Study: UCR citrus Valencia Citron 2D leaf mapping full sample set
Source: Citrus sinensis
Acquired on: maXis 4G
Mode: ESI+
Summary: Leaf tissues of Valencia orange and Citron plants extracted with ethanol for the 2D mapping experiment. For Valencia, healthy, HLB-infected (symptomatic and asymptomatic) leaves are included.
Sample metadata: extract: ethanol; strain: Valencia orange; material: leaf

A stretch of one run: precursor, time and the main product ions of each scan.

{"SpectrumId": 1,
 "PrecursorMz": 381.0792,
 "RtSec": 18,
 "peak_mz": [116.071, 150.099, 174.045, 189.038, 195.075, 213.021, 214.052, 215.078, 216.139, 219.023, 219.060, 239.035, 283.007, 287.071, 295.048, 379.137, 379.169, 381.080],
 "rel": [0.116, 0.021, 0.023, 0.021, 0.028, 0.021, 0.024, 0.021, 0.021, 0.022, 0.022, 0.029, 0.027, 0.060, 0.024, 0.032, 0.056, 1.000]}

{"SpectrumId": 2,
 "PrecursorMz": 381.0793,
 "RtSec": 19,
 "peak_mz": [105.027, 116.073, 146.975, 148.046, 158.067, 178.008, 184.948, 185.083, 228.978, 248.037, 259.976, 265.076, 291.078, 353.112, 364.988, 376.093, 379.055, 381.080],
 "rel": [0.061, 0.126, 0.058, 0.058, 0.063, 0.066, 0.063, 0.071, 0.063, 0.073, 0.068, 0.081, 0.063, 0.078, 0.073, 0.056, 0.061, 1.000]}

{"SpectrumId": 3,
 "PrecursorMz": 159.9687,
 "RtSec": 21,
 "peak_mz": [90.949, 100.943, 113.964, 136.951, 140.950, 141.956, 159.968],
 "rel": [0.681, 0.447, 0.383, 0.511, 0.617, 0.511, 1.000]}

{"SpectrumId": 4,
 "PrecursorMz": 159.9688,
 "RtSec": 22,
 "peak_mz": [90.947, 98.021, 98.974, 100.940, 113.966, 124.949, 125.962, 131.968, 136.941, 142.962, 159.966],
 "rel": [1.000, 0.363, 0.473, 0.291, 0.363, 0.345, 0.309, 0.291, 0.291, 0.654, 0.654]}

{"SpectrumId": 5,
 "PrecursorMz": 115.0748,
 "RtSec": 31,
 "peak_mz": [75.021, 77.022, 90.948, 97.062, 100.028, 111.052, 115.073],
 "rel": [0.177, 0.078, 0.067, 0.294, 0.103, 0.096, 1.000]}

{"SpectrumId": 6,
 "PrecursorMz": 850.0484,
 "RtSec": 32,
 "peak_mz": [177.054, 188.957, 245.935, 247.931, 248.916, 254.973, 289.836, 409.963, 452.940, 570.910, 617.387, 624.952, 707.747, 785.350, 804.550, 807.999, 808.146, 809.007],
 "rel": [0.090, 0.069, 0.167, 0.080, 0.062, 0.101, 0.073, 0.122, 0.083, 0.073, 0.083, 0.097, 0.076, 0.090, 0.069, 1.000, 0.069, 0.257]}

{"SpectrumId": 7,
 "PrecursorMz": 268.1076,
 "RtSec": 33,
 "peak_mz": [105.033, 112.966, 136.060, 143.001, 145.024, 151.040, 154.042, 175.006, 176.984, 184.952, 200.945, 210.987, 212.938, 222.982, 229.966, 237.021, 244.992, 248.055],
 "rel": [0.118, 0.153, 1.000, 0.187, 0.167, 0.163, 0.143, 0.148, 0.128, 0.133, 0.153, 0.182, 0.128, 0.113, 0.123, 0.118, 0.138, 0.123]}

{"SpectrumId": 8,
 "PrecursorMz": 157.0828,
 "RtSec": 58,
 "peak_mz": [98.986, 100.999, 107.949, 116.030, 117.943, 118.942, 125.001, 128.949, 141.091, 143.012, 146.029, 157.081],
 "rel": [0.057, 0.099, 0.083, 0.144, 0.080, 0.064, 0.095, 0.072, 0.163, 0.133, 0.095, 1.000]}

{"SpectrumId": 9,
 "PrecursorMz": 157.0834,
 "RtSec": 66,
 "peak_mz": [128.000, 129.017, 146.961, 147.022, 148.030, 153.955, 157.083],
 "rel": [0.091, 0.083, 0.151, 0.099, 0.068, 0.091, 1.000]}

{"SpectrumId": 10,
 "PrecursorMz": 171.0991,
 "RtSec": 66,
 "peak_mz": [110.106, 130.018, 162.005, 169.066, 171.102],
 "rel": [0.078, 0.137, 0.098, 0.166, 1.000]}

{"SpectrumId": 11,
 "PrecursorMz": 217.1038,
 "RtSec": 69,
 "peak_mz": [120.080, 150.996, 156.985, 157.074, 177.008, 189.157, 194.022, 211.010, 212.972, 217.105],
 "rel": [0.060, 0.128, 0.071, 0.090, 0.102, 0.109, 0.105, 0.079, 0.075, 1.000]}

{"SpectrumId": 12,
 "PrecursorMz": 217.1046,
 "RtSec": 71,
 "peak_mz": [105.032, 130.063, 139.076, 147.025, 150.993, 176.986, 211.026, 217.104],
 "rel": [0.238, 0.097, 0.089, 0.093, 0.077, 0.065, 0.117, 1.000]}

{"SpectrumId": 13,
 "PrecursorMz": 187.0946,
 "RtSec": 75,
 "peak_mz": [84.960, 88.970, 97.990, 125.963, 163.119, 163.941, 181.955, 187.096],
 "rel": [0.122, 0.141, 0.137, 0.098, 0.132, 0.083, 0.068, 1.000]}

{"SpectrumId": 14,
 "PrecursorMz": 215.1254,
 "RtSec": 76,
 "peak_mz": [151.935, 207.058, 215.127],
 "rel": [0.077, 0.052, 1.000]}

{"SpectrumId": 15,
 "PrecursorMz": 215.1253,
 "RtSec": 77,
 "peak_mz": [74.928, 115.062, 128.062, 131.951, 145.028, 172.958, 172.985, 179.074, 180.979, 181.992, 192.964, 199.093, 215.126],
 "rel": [0.033, 0.048, 0.046, 0.075, 0.048, 0.051, 0.048, 0.053, 0.046, 0.035, 0.042, 0.042, 1.000]}

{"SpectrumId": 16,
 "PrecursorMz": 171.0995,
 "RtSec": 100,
 "peak_mz": [111.089, 125.096, 128.961, 131.930, 137.831, 149.940, 153.132, 171.097],
 "rel": [0.098, 0.105, 0.060, 0.161, 0.046, 0.056, 0.063, 1.000]}

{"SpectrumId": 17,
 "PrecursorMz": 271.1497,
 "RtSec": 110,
 "peak_mz": [145.119, 168.923, 177.053, 226.113, 231.003, 249.100, 249.980, 250.125, 271.150],
 "rel": [0.110, 0.077, 0.073, 0.102, 0.098, 0.089, 0.106, 0.138, 1.000]}

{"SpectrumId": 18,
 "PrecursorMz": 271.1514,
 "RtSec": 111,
 "peak_mz": [95.082, 102.090, 105.037, 133.101, 134.011, 176.984, 201.078, 214.957, 235.058, 242.146, 244.027, 247.080],
 "rel": [0.551, 0.510, 0.694, 0.571, 0.490, 0.265, 0.306, 0.469, 0.449, 0.245, 0.449, 1.000]}

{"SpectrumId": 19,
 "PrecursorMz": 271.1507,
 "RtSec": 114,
 "peak_mz": [81.074, 121.099, 188.087, 243.069, 247.085, 271.153],
 "rel": [0.106, 0.098, 0.122, 0.043, 0.114, 1.000]}

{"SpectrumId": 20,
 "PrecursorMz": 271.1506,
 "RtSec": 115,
 "peak_mz": [114.087, 127.073, 177.005, 192.031, 193.030, 216.084, 221.031, 271.154],
 "rel": [0.069, 0.149, 0.072, 0.042, 0.060, 0.057, 0.057, 1.000]}

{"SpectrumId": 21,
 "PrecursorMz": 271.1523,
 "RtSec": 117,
 "peak_mz": [103.051, 138.053, 149.061, 184.930, 201.080, 207.093, 219.090, 232.119, 249.087, 267.005, 271.151],
 "rel": [0.104, 0.100, 0.057, 0.082, 0.100, 0.079, 0.079, 0.050, 0.064, 0.093, 1.000]}

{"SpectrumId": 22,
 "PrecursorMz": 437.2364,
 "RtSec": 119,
 "peak_mz": [86.096, 145.027, 171.139, 176.998, 267.003, 303.012, 312.992, 361.067, 392.134, 392.693, 394.137, 394.191, 394.659, 394.717, 395.060, 395.158, 435.088, 437.235],
 "rel": [0.150, 0.103, 0.150, 0.079, 0.084, 0.140, 0.051, 0.112, 0.075, 0.079, 0.070, 0.075, 0.061, 0.051, 0.084, 0.051, 0.084, 1.000]}

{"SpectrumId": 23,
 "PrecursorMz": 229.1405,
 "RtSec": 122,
 "peak_mz": [81.072, 84.959, 114.965, 124.953, 135.944, 153.018, 154.059, 163.944, 186.954, 191.064, 201.003, 201.038, 201.113, 202.082, 204.964, 211.077, 227.038, 229.141],
 "rel": [0.114, 0.089, 0.102, 0.106, 0.114, 0.055, 0.068, 0.072, 0.106, 0.127, 0.106, 0.119, 0.148, 0.055, 0.089, 0.093, 0.076, 1.000]}

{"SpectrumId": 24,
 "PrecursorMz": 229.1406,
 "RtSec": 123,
 "peak_mz": [84.959, 102.965, 159.007, 163.944, 167.103, 168.105, 181.942, 186.078, 204.981, 219.086, 229.140],
 "rel": [0.084, 0.076, 0.173, 0.068, 0.114, 0.076, 0.194, 0.101, 0.105, 0.051, 1.000]}

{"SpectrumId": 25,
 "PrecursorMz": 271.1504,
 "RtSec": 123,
 "peak_mz": [96.055, 109.103, 167.107, 187.070, 229.077, 237.104, 246.211, 246.952, 247.070, 269.207, 271.153],
 "rel": [0.059, 0.094, 0.062, 0.099, 0.094, 0.046, 0.046, 0.059, 0.048, 0.043, 1.000]}

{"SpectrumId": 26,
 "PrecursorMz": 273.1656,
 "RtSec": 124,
 "peak_mz": [99.047, 141.998, 163.025, 195.061, 200.119, 203.021, 227.943, 249.103, 250.933, 253.032, 261.106, 271.156, 273.167],
 "rel": [0.032, 0.031, 0.039, 0.028, 0.054, 0.028, 0.053, 0.032, 0.025, 0.028, 0.034, 0.042, 1.000]}

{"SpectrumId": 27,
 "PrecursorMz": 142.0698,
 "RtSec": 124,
 "peak_mz": [79.050, 83.049, 85.064, 89.937, 98.976, 102.971, 105.034, 109.100, 113.965, 116.004, 123.083, 125.097],
 "rel": [0.421, 0.513, 1.000, 0.237, 0.224, 0.316, 0.224, 0.724, 0.500, 0.276, 0.355, 0.421]}

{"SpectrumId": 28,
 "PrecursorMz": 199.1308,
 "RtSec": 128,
 "peak_mz": [93.072, 107.084, 112.991, 123.079, 127.074, 158.952, 165.087, 168.148, 176.972, 177.947, 178.977, 179.103, 182.121, 183.164, 189.020, 192.992, 199.131],
 "rel": [0.060, 0.210, 0.094, 0.217, 0.075, 0.116, 0.101, 0.067, 0.094, 0.075, 0.064, 0.112, 0.112, 0.064, 0.101, 0.045, 1.000]}

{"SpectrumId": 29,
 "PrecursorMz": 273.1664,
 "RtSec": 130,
 "peak_mz": [105.032, 156.013, 158.066, 165.108, 167.105, 168.108, 172.095, 179.083, 185.083, 202.127, 219.090, 228.061, 245.043, 247.097, 252.055, 271.019, 271.153, 273.167],
 "rel": [0.009, 0.022, 0.008, 0.008, 0.016, 0.014, 0.012, 0.008, 0.009, 0.013, 0.012, 0.010, 0.010, 0.009, 0.008, 0.008, 0.101, 1.000]}

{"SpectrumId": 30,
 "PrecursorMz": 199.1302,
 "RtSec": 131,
 "peak_mz": [128.929, 148.978, 159.028, 181.125, 199.129],
 "rel": [0.135, 0.121, 0.149, 0.088, 1.000]}
